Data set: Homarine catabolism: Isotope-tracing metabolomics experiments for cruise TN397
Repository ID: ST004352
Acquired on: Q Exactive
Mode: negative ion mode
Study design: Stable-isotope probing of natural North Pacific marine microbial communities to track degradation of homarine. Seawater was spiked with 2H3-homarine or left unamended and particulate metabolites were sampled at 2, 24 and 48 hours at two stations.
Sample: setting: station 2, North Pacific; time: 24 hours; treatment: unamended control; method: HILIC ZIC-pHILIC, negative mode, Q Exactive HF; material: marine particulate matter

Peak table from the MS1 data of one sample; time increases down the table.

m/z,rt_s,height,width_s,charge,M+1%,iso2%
146.1374,715,4.9e4,4,-,-,-
320.0111,716,2.9e5,17,-,-,-
61.1153,716,2.3e5,27,-,-,-
315.0811,716,1.1e5,11,-,-,-
181.0136,717,1.6e5,14,-,-,-
61.0362,717,1.2e5,23,-,-,-
147.0421,717,8.0e4,18,-,-,-
122.0348,718,3.4e5,7,-,-,-
76.9868,718,3.2e5,6,-,-,-
111.0189,718,1.4e5,24,-,-,-
98.0348,718,1.1e5,21,-,-,-
188.0227,718,6.5e4,13,-,-,-
154.0613,718,4.9e4,17,-,-,-
186.0252,719,3.7e5,18,-,-,-
283.2644,719,1.1e5,46,-,-,-
202.0029,719,9.6e4,18,-,-,-
158.0463,719,5.4e4,6,-,-,-
61.0270,720,1.0e5,66,-,-,-
331.0461,720,4.8e4,4,-,-,-
61.0059,721,6.0e4,7,-,-,-
78.9656,721,5.2e4,48,-,-,-
116.0342,721,4.7e4,10,-,-,-
115.0502,721,4.5e4,7,-,-,-
194.9964,722,1.3e5,12,-,-,-
272.0542,722,1.2e5,12,-,-,-
107.0491,722,4.9e4,31,-,-,-
215.0738,723,1.1e5,47,-,-,-
217.0827,723,9.4e4,16,-,-,-
228.0695,723,5.2e4,9,-,-,-
94.9307,724,5.4e4,6,-,-,-
211.9122,724,5.2e4,9,-,-,-
92.0494,725,1.5e5,105,-,-,-
143.1068,725,1.5e5,155,-,-,-
61.0013,726,3.8e5,5,-,-,-
87.0440,726,3.3e5,146,-,-,-
61.9981,726,1.2e5,69,-,-,-
95.0603,726,6.3e4,10,-,-,-
77.9684,726,6.0e4,7,-,-,-
191.0932,726,5.4e4,10,-,-,-
339.0245,727,6.5e4,8,-,-,-
205.0724,727,3.8e4,8,-,-,-
122.0349,728,2.8e5,16,-,-,-
84.0192,728,1.4e5,7,-,-,-
135.9700,728,4.7e4,15,-,-,-
213.0734,729,9.7e4,6,-,-,-
159.0292,729,8.1e4,44,-,-,-
341.1090,730,4.8e5,12,1,12,-
377.0857,730,9.1e4,12,-,-,-
76.9868,731,3.1e5,8,-,-,-
68.0242,731,6.7e4,10,-,-,-
174.0778,732,6.0e4,31,-,-,-
188.0572,732,5.1e4,6,-,-,-
117.0910,732,5.0e4,55,-,-,-
61.0104,732,4.5e4,10,-,-,-
209.9337,732,4.5e4,7,-,-,-
115.0138,732,4.4e4,28,-,-,-
79.0289,732,4.3e4,7,-,-,-
214.0805,733,1.0e5,22,-,-,-
160.0607,734,4.4e5,12,-,-,-
131.0816,734,1.2e5,9,-,-,-
174.0877,734,1.0e5,10,-,-,-
154.9465,735,2.9e5,36,-,-,-
91.0389,735,5.9e4,58,-,-,-
142.0499,735,5.7e4,8,-,-,-
77.9684,736,5.1e4,9,-,-,-
200.0937,737,8.1e4,27,-,-,-
178.0615,737,4.9e4,10,-,-,-
147.0554,737,3.9e4,10,-,-,-
166.0284,738,1.1e5,8,-,-,-
174.0403,738,5.3e4,13,-,-,-
121.0590,738,4.1e4,16,-,-,-
174.9541,739,9.1e4,20,-,-,-
225.0890,739,8.1e4,13,-,-,-
115.0291,739,6.1e4,14,-,-,-
117.0447,739,5.0e4,11,-,-,-
172.0095,740,1.4e5,12,-,-,-
156.0559,740,7.1e4,30,-,-,-
154.0113,740,6.9e4,10,-,-,-
113.0233,740,5.7e4,27,-,-,-
188.0572,740,5.3e4,14,-,-,-
346.0560,740,4.7e4,21,-,-,-
80.0106,740,4.2e4,16,-,-,-
115.0057,740,4.2e4,10,-,-,-
122.0713,740,3.9e4,10,-,-,-
88.0392,741,3.7e5,12,-,-,-
182.0581,741,1.2e5,13,-,-,-
78.9579,741,9.0e4,36,-,-,-
232.9245,741,7.1e4,25,-,-,-
187.9871,741,3.8e4,7,-,-,-
244.0590,742,1.2e5,17,-,-,-
191.0932,742,6.1e4,20,-,-,-
61.0013,743,3.1e5,8,-,-,-
115.0026,743,6.9e4,34,-,-,-
93.0276,743,4.1e4,20,-,-,-
61.0367,744,7.6e4,21,-,-,-
61.0174,745,3.5e5,11,-,-,-
116.0342,745,5.4e4,16,-,-,-
158.0714,745,5.3e4,18,-,-,-
93.0447,745,4.9e4,30,-,-,-
94.9306,745,4.6e4,6,-,-,-
143.0353,745,4.1e4,7,-,-,-
211.9117,745,3.8e4,5,-,-,-
120.0556,747,5.1e5,28,-,-,-
69.0082,747,2.2e5,30,-,-,-
133.0590,747,8.5e4,22,-,-,-
166.0615,747,7.9e4,20,-,-,-
119.0352,747,5.5e4,8,-,-,-
205.0726,747,4.6e4,17,-,-,-
149.0541,747,4.5e4,19,-,-,-
122.0349,747,4.1e5,15,-,-,-
66.0085,747,4.0e5,21,-,-,-
147.0667,747,2.6e5,48,-,-,-
61.0359,747,1.1e5,37,-,-,-
174.0665,747,6.6e4,27,-,-,-
179.0567,747,6.2e4,7,-,-,-
85.0396,747,5.5e4,29,-,-,-
167.0568,747,5.3e4,11,-,-,-
196.0624,747,4.9e4,11,-,-,-
176.0823,747,4.9e4,13,-,-,-
148.0620,747,4.7e4,14,-,-,-
137.0539,747,4.5e4,15,-,-,-
164.0651,747,4.5e4,7,-,-,-
126.0299,747,4.3e4,12,-,-,-
77.9684,747,4.2e4,20,-,-,-
132.0193,747,4.2e4,6,-,-,-
178.0615,748,4.6e4,13,-,-,-
84.0443,749,3.9e4,16,-,-,-
156.9425,751,4.8e4,30,-,-,-
257.9392,752,1.1e5,6,-,-,-
205.1593,752,7.4e4,31,-,-,-
61.1153,753,2.4e5,41,-,-,-
214.0807,753,9.6e4,28,-,-,-
61.0102,753,4.4e4,8,-,-,-
174.0405,754,4.9e4,8,-,-,-
169.0975,754,4.1e4,9,-,-,-
306.0499,756,1.1e5,13,-,-,-
117.0447,756,4.5e4,5,-,-,-
245.1142,761,4.3e4,9,-,-,-
228.0697,761,5.4e4,22,-,-,-
73.0283,762,2.7e5,223,-,-,-
76.9902,762,2.3e5,46,-,-,-
93.0002,762,4.7e4,17,-,-,-
123.0302,762,4.1e4,6,-,-,-
61.0174,763,4.0e5,6,-,-,-
134.0462,763,6.5e4,20,-,-,-
115.0036,763,5.9e4,8,-,-,-
169.0512,763,4.9e4,6,-,-,-
191.9750,763,4.4e4,14,-,-,-
61.0055,764,7.3e4,11,-,-,-
171.0057,765,4.4e5,19,-,-,-
146.0238,765,4.4e4,12,-,-,-
129.0183,766,1.0e5,18,-,-,-
112.0141,766,6.5e4,71,-,-,-
176.0823,766,5.7e4,8,-,-,-
91.0209,767,2.4e5,131,-,-,-
122.0349,769,4.3e5,6,-,-,-
231.0987,769,4.3e4,6,-,-,-
215.0095,770,6.3e4,24,-,-,-
99.0076,771,6.7e4,17,-,-,-
257.9392,773,4.9e4,20,-,-,-
76.9902,774,2.4e5,17,-,-,-
68.0242,774,6.6e4,19,-,-,-
606.0746,774,6.3e4,11,-,-,-
192.9719,774,4.1e4,8,-,-,-
167.9965,775,1.6e5,13,-,-,-
275.1252,775,1.4e5,10,-,-,-
213.0735,775,9.0e4,13,-,-,-
85.0396,775,5.7e4,17,-,-,-
61.0430,775,5.6e4,8,-,-,-
101.0233,775,3.4e5,20,-,-,-
61.0020,776,1.9e5,10,-,-,-
135.9700,776,5.0e4,50,-,-,-
323.0290,777,1.3e5,14,-,-,-
88.0392,778,4.6e4,21,-,-,-
80.0106,778,4.2e4,14,-,-,-
187.0812,778,4.0e4,7,-,-,-
107.0239,779,4.9e5,13,-,-,-
176.0571,779,7.0e4,29,-,-,-
341.1091,779,6.0e4,26,-,-,-
124.0587,779,5.3e4,11,-,-,-
218.0682,779,4.1e4,8,-,-,-
191.0569,780,9.5e4,20,-,-,-
80.0242,780,7.3e4,30,-,-,-
172.0509,780,7.1e4,30,-,-,-
162.0301,780,6.7e4,25,-,-,-
96.0192,780,6.5e4,33,-,-,-
100.9981,780,5.6e4,28,-,-,-
99.0552,780,5.4e4,14,-,-,-
144.0195,780,4.2e4,8,-,-,-
111.0553,781,5.1e5,28,-,-,-
159.0668,781,4.9e5,37,-,-,-
147.0667,781,4.0e5,25,-,-,-
65.9973,781,4.0e5,29,-,-,-
69.0082,781,3.8e5,28,-,-,-
121.0397,781,3.6e5,28,-,-,-
186.0779,781,3.6e5,85,-,-,-
138.0663,781,3.5e5,28,-,-,-
98.0236,781,3.5e5,81,-,-,-
111.0189,781,3.3e5,25,-,-,-
67.0289,781,3.2e5,91,-,-,-
